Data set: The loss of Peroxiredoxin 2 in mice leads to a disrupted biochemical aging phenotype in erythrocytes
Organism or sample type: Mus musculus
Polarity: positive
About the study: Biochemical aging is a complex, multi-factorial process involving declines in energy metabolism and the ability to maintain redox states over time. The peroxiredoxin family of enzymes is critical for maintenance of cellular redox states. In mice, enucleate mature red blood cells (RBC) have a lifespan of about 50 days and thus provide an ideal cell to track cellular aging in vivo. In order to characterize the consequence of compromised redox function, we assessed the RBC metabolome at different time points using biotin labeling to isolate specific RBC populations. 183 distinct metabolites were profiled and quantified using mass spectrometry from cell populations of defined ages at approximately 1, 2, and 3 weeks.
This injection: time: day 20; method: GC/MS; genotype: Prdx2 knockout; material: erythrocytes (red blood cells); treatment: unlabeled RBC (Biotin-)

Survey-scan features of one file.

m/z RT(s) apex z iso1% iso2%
249.1 227 8.0e4 - - -
71.6 227 1.4e5 - - -
187.1 227 8.3e4 - - -
187.7 227 1.4e5 - - -
280.7 228 1.7e5 - - -
283.3 229 6.6e4 - - -
84.1 229 8.5e4 - - -
80.5 229 7.2e4 - - -
116.0 230 1.2e5 - - -
66.0 230 7.7e4 - - -
51.2 230 6.8e4 - - -
117.1 231 9.3e4 - - -
209.2 231 1.4e5 - - -
142.0 231 1.8e5 - - -
146.2 232 1.2e5 - - -
169.2 232 2.6e5 - - -
125.2 232 7.9e4 - - -
71.2 233 2.7e5 - - -
198.2 233 2.5e5 - - -
70.1 233 2.5e5 - - -
78.1 233 2.3e5 - - -
84.2 233 1.6e5 - - -
68.3 233 1.1e5 - - -
182.2 233 1.1e5 - - -
113.1 233 1.1e5 - - -
170.2 233 8.8e4 - - -
154.2 233 7.1e4 - - -
206.5 233 1.4e5 - - -
55.1 233 1.0e5 - - -
54.2 233 9.4e4 - - -
249.0 233 7.6e4 - - -
114.5 233 2.9e5 - - -
282.2 234 1.3e5 - - -
190.0 234 7.5e4 - - -
119.2 234 1.3e5 - - -
118.2 234 6.6e4 - - -
104.1 234 6.6e4 - - -
120.2 234 2.9e5 - - -
119.8 234 2.1e5 - - -
79.0 234 6.5e4 - - -
221.2 235 6.8e4 - - -
280.5 236 7.7e4 - - -
209.3 237 9.0e4 - - -
71.8 237 2.4e5 - - -
206.2 237 8.3e4 - - -
119.0 237 6.5e4 - - -
76.1 237 2.0e5 - - -
128.6 237 1.2e5 - - -
157.2 237 2.6e5 - - -
158.2 237 7.1e4 - - -
131.1 237 6.9e4 - - -
55.1 238 7.4e4 - - -
265.1 238 7.1e4 - - -
68.7 239 1.2e5 - - -
169.8 239 7.7e4 - - -
191.1 240 1.4e5 - - -
151.0 240 6.5e4 - - -
280.9 240 1.8e5 - - -
96.0 240 9.5e4 - - -
187.7 240 7.5e4 - - -
68.8 241 1.2e5 - - -
209.2 241 9.3e4 - - -
281.5 241 9.9e4 - - -
186.9 241 7.2e4 - - -
87.0 243 7.5e4 - - -
248.1 244 2.1e5 - - -
206.5 244 1.7e5 - - -
249.2 244 9.2e4 - - -
120.8 244 6.9e4 - - -
117.0 245 2.9e5 - - -
76.1 245 2.7e5 - - -
71.2 245 2.1e5 - - -
144.2 245 1.9e5 - - -
316.2 245 1.9e5 - - -
189.1 245 1.6e5 - - -
70.0 245 1.4e5 - - -
250.1 245 1.1e5 - - -
190.2 245 1.1e5 - - -
57.2 245 1.1e5 - - -
121.2 245 9.9e4 - - -
116.0 245 9.2e4 - - -
89.0 245 8.3e4 - - -
195.5 245 8.2e4 - - -
169.8 245 8.2e4 - - -
52.2 245 7.1e4 - - -
135.7 245 6.7e4 - - -
156.8 245 6.5e4 - - -
135.0 245 2.8e5 - - -
132.1 245 2.5e5 - - -
115.0 245 2.3e5 - - -
58.1 245 1.7e5 - - -
86.2 245 1.5e5 - - -
172.8 245 1.5e5 - - -
119.0 245 1.3e5 - - -
137.1 245 1.3e5 1 18 19
178.0 245 1.3e5 - - -
134.2 245 1.2e5 - - -
103.1 245 1.1e5 - - -
55.1 245 9.5e4 - - -
66.1 245 8.8e4 - - -
172.1 245 8.7e4 - - -
196.2 245 8.6e4 1 18 -
118.0 245 8.3e4 - - -
129.2 245 7.5e4 - - -
85.2 245 7.3e4 - - -
177.2 245 6.4e4 - - -
120.0 245 1.5e5 - - -
220.5 245 1.3e5 - - -
157.7 245 1.2e5 - - -
56.0 245 1.1e5 - - -
209.2 245 1.0e5 1 18 -
205.2 245 1.0e5 - - -
105.1 245 9.9e4 - - -
143.3 245 9.4e4 - - -
114.0 245 8.6e4 - - -
260.5 245 6.6e4 - - -
130.2 245 9.8e4 - - -
63.1 245 7.2e4 - - -
56.2 246 1.1e5 - - -
282.0 247 6.9e4 - - -
102.1 247 2.1e5 - - -
110.2 247 6.8e4 - - -
125.0 247 9.2e4 - - -
242.2 247 8.0e4 - - -
71.4 249 1.1e5 - - -
295.2 249 9.9e4 - - -
204.5 249 8.9e4 - - -
208.1 249 3.1e5 - - -
209.2 249 1.7e5 1 6 -
191.2 249 1.4e5 - - -
187.4 250 8.7e4 - - -
133.4 250 7.9e4 - - -
146.1 250 8.6e4 - - -
188.3 251 2.4e5 - - -
133.0 251 7.8e4 - - -
133.3 251 6.8e4 - - -
190.3 251 6.5e4 - - -
225.1 252 1.4e5 - - -
318.0 252 1.4e5 - - -
96.1 252 8.8e4 - - -
193.1 252 1.0e5 - - -
149.0 252 9.7e4 - - -
206.4 252 1.3e5 - - -
147.9 253 1.1e5 - - -
146.5 253 2.0e5 - - -
56.1 253 9.8e4 - - -
84.0 253 7.5e4 - - -
58.1 253 1.8e5 - - -
100.2 253 9.3e4 - - -
85.3 253 7.6e4 - - -
189.2 253 8.2e4 - - -
71.0 253 7.1e4 - - -
280.8 254 9.6e4 - - -
170.1 254 7.5e4 - - -
172.2 254 7.3e4 - - -
187.2 254 7.1e4 - - -
131.1 254 1.1e5 - - -
96.1 254 8.5e4 - - -
114.0 254 6.8e4 - - -
281.1 255 1.8e5 - - -
119.7 255 7.5e4 - - -
117.1 255 7.0e4 - - -
193.2 255 8.9e4 - - -
187.5 256 7.6e4 - - -
282.2 256 7.1e4 - - -
132.7 257 8.0e4 - - -
120.0 258 8.7e4 - - -
57.1 258 1.7e5 - - -
63.1 258 7.0e4 - - -
144.8 258 6.4e4 - - -
281.3 259 1.3e5 - - -
206.1 259 8.9e4 - - -
295.2 259 8.3e4 - - -
69.5 259 6.8e4 - - -
192.7 260 6.9e4 - - -
93.2 260 7.9e4 - - -
172.1 260 7.0e4 - - -
128.2 260 6.4e4 - - -
173.0 260 1.2e5 - - -
151.1 261 1.2e5 - - -
205.2 261 8.0e4 - - -
175.2 262 2.7e5 - - -
86.0 262 2.2e5 - - -
217.8 262 2.1e5 - - -
143.2 262 1.8e5 - - -
51.1 262 1.5e5 - - -
112.8 262 1.1e5 - - -
50.4 262 9.0e4 - - -
186.6 262 8.9e4 - - -
94.1 262 8.2e4 - - -
216.9 262 7.8e4 - - -
89.0 262 3.2e5 1 13 6
56.1 262 2.9e5 - - -
144.0 262 2.6e5 - - -
105.0 262 2.3e5 - - -
203.2 262 2.2e5 1 20 -
113.9 262 2.1e5 - - -
187.3 262 2.0e5 - - -
65.1 262 1.8e5 - - -
53.1 262 1.7e5 - - -
113.2 262 1.5e5 - - -
85.1 262 1.2e5 - - -
128.5 262 1.1e5 - - -
104.1 262 8.4e4 - - -
111.9 262 7.9e4 - - -
206.3 262 1.2e5 - - -
54.1 262 1.1e5 - - -
84.1 262 6.4e4 - - -
119.6 262 7.5e4 - - -
120.0 264 9.9e4 - - -
281.4 264 7.9e4 - - -
51.0 264 6.7e4 - - -
84.1 264 6.6e4 - - -
222.1 266 1.4e5 - - -
223.0 266 7.2e4 - - -
103.0 266 9.8e4 - - -
86.1 267 6.8e4 - - -
193.1 268 1.8e5 1 24 -
100.1 268 1.5e5 - - -
70.1 268 1.3e5 - - -
146.0 268 1.3e5 - - -
103.9 268 1.2e5 - - -
242.2 268 1.1e5 - - -
56.1 268 1.1e5 - - -
71.1 268 8.9e4 - - -
130.6 268 8.8e4 - - -
102.2 268 7.8e4 - - -
151.2 268 7.2e4 - - -
225.1 268 2.6e5 - - -
318.2 268 1.9e5 - - -
272.2 268 1.7e5 1 18 -
59.1 268 1.5e5 - - -
187.6 268 1.3e5 - - -
57.0 268 7.5e4 - - -
226.1 268 7.5e4 - - -
101.1 268 6.6e4 - - -
209.1 268 1.1e5 1 24 21
66.1 269 8.0e4 - - -
206.2 270 6.7e4 - - -
101.9 270 1.3e5 - - -
118.0 270 1.2e5 - - -
159.4 270 6.4e4 - - -
161.2 270 8.8e4 - - -
86.2 270 7.7e4 - - -
101.5 270 6.9e4 - - -
66.1 271 6.8e4 - - -
117.0 271 6.4e4 - - -
68.6 272 7.8e4 - - -
71.9 274 1.7e5 - - -
56.2 274 7.8e4 - - -
206.1 275 8.5e4 - - -
100.1 275 1.0e5 - - -
55.2 275 7.7e4 - - -
133.0 276 1.6e5 - - -
189.2 276 1.0e5 - - -
144.1 276 6.8e4 - - -
149.1 277 2.3e5 1 16 -
131.2 277 1.6e5 - - -
145.1 277 9.8e4 - - -
66.1 277 1.7e5 - - -
145.8 277 1.2e5 - - -
78.1 277 7.8e4 - - -
58.1 277 7.5e4 - - -
119.8 278 1.1e5 - - -
99.7 278 6.6e4 - - -
163.2 279 9.5e4 - - -
68.8 279 8.4e4 - - -
190.1 279 6.7e4 - - -
117.0 279 6.4e4 - - -
120.0 279 9.5e4 - - -
146.6 280 2.5e5 - - -
187.8 280 8.6e4 - - -
193.1 280 1.5e5 - - -
282.3 281 7.4e4 - - -
141.7 282 2.0e5 - - -
187.0 282 8.1e4 - - -
59.1 282 3.2e5 - - -
101.1 282 2.3e5 - - -
141.9 282 1.7e5 - - -
116.1 282 1.6e5 - - -
57.1 282 1.6e5 - - -
61.1 282 1.2e5 - - -
103.0 282 9.4e4 - - -
68.3 282 8.6e4 - - -
115.1 282 7.7e4 - - -
114.2 282 7.6e4 - - -
60.0 282 7.2e4 - - -
102.1 282 6.6e4 - - -
54.2 282 7.2e4 - - -
191.7 283 7.4e4 - - -
355.2 283 6.5e4 - - -
194.3 283 8.1e4 - - -
99.1 284 2.7e5 - - -
206.3 284 1.6e5 - - -
270.4 284 1.6e5 - - -
97.1 284 1.3e5 - - -
104.1 284 1.3e5 - - -
195.4 284 1.1e5 - - -
193.2 284 1.0e5 - - -
135.1 284 8.5e4 - - -
100.1 284 2.9e5 - - -
131.1 284 2.6e5 - - -
83.1 284 2.6e5 - - -
68.3 284 2.1e5 - - -
196.3 284 1.6e5 - - -
50.4 284 1.6e5 - - -
126.1 284 1.5e5 - - -
60.1 284 1.3e5 - - -
81.1 284 1.3e5 - - -
107.0 284 1.1e5 - - -
82.1 284 1.1e5 - - -
125.1 284 9.0e4 - - -
62.0 284 8.9e4 - - -
269.0 284 8.6e4 - - -
132.1 284 8.2e4 - - -
61.0 284 8.2e4 - - -
53.1 284 7.7e4 - - -
241.0 284 6.9e4 - - -
51.1 284 6.8e4 - - -
52.0 284 1.1e5 - - -
67.3 284 9.2e4 - - -
270.0 284 8.3e4 - - -
98.4 284 7.8e4 - - -
102.0 285 9.5e4 - - -
189.1 285 8.9e4 - - -
93.0 285 6.7e4 - - -
113.8 285 2.5e5 - - -
146.1 285 2.2e5 - - -
218.2 285 1.9e5 - - -
133.1 285 1.9e5 - - -
66.0 285 1.8e5 - - -
103.1 285 1.6e5 - - -
94.1 285 1.5e5 - - -
145.2 285 1.3e5 - - -
119.0 285 1.1e5 - - -
101.1 285 9.8e4 - - -
219.1 285 6.5e4 - - -
66.3 285 7.3e4 - - -
283.4 285 6.9e4 - - -
208.2 286 1.6e5 - - -
163.2 286 6.6e4 - - -
120.4 286 8.1e4 - - -
102.2 287 8.8e4 - - -
282.2 287 7.2e4 - - -
96.1 287 2.1e5 - - -
68.2 287 2.0e5 - - -
133.2 288 7.7e4 - - -
131.0 289 7.3e4 - - -
86.1 290 1.5e5 1 14 -
206.1 291 6.4e4 - - -
119.0 291 7.4e4 - - -
61.0 291 2.2e5 - - -
89.1 291 2.0e5 1 12 -
70.1 291 1.9e5 - - -
53.1 291 8.8e4 - - -
54.1 292 2.1e5 - - -
91.0 292 1.9e5 - - -
66.1 292 1.2e5 - - -
107.0 292 1.0e5 - - -
79.1 292 9.4e4 - - -
80.1 292 7.9e4 - - -
130.6 292 6.8e4 - - -
189.2 292 6.4e4 - - -
169.9 292 7.9e4 - - -
169.1 292 7.5e4 - - -
154.2 292 9.1e4 - - -
142.3 293 2.7e5 - - -
203.1 293 1.5e5 - - -
87.0 293 1.0e5 - - -
118.8 293 6.4e4 - - -
59.1 293 2.9e5 - - -
70.1 293 2.8e5 - - -
56.1 293 2.5e5 - - -
101.0 293 1.5e5 - - -
140.9 293 9.0e4 - - -
116.1 293 7.2e4 - - -
146.7 294 2.4e5 - - -
281.2 294 1.6e5 - - -
206.2 295 1.9e5 - - -
131.1 295 3.1e5 - - -
80.6 295 2.1e5 - - -
133.1 295 1.7e5 - - -
99.7 295 1.6e5 - - -
145.3 295 1.4e5 - - -
61.1 295 1.3e5 - - -
66.8 295 1.2e5 - - -
132.1 295 1.2e5 - - -
94.8 295 1.0e5 - - -
203.1 295 1.0e5 - - -
116.1 295 9.5e4 - - -
52.0 295 7.3e4 - - -
58.1 295 3.2e5 - - -
86.1 295 2.4e5 - - -
57.1 295 1.7e5 - - -
71.1 295 1.7e5 - - -
117.1 295 1.5e5 - - -
56.2 295 1.2e5 - - -
87.2 295 1.1e5 - - -
105.0 295 9.0e4 - - -
79.8 295 6.7e4 - - -
